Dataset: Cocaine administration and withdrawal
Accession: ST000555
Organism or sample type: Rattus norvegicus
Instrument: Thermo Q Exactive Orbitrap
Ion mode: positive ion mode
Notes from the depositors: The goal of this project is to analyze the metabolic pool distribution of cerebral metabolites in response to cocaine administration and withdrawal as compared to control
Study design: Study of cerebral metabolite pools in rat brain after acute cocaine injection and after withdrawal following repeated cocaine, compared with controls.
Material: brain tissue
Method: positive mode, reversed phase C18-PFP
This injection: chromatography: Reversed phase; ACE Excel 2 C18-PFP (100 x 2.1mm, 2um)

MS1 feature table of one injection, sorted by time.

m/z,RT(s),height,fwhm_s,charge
378.4,346,5.6e5,2,-
743.7,346,2.7e5,3,1
380.8,346,2.1e5,2,-
820.4,347,1.6e5,23,-
324.2,347,1.5e5,2,-
329.4,347,1.2e5,2,-
690.1,350,2.6e5,23,1
167.2,351,1.3e5,23,1
810.4,352,2.9e5,2,1
414.4,352,1.9e5,2,1
369.4,352,1.5e5,6,-
413.4,353,1.8e5,2,-
619.1,353,1.2e5,3,-
621.2,353,1.2e5,3,1
391.1,354,2.7e5,3,1
381.4,354,4.6e5,2,1
359.2,354,2.1e5,2,1
371.1,354,1.5e5,4,-
376.1,354,7.5e5,2,1
388.1,354,1.7e5,3,1
740.0,354,1.2e5,3,1
180.3,357,1.2e5,3,-
198.9,357,2.0e5,4,1
417.4,358,5.7e5,2,1
410.7,358,2.2e5,2,-
811.0,359,4.7e6,2,1
810.2,359,9.8e5,2,-
454.0,359,3.5e5,3,1
805.2,359,2.1e7,2,-
395.2,359,1.0e7,3,1
411.8,359,9.9e5,3,1
621.2,359,4.3e5,2,1
620.3,359,3.5e5,2,-
803.0,359,3.5e5,2,-
808.8,359,2.8e5,3,-
818.9,359,2.7e5,3,-
619.3,359,2.1e5,2,-
806.8,360,4.7e6,3,-
624.1,360,1.6e6,2,-
411.3,360,1.3e6,2,-
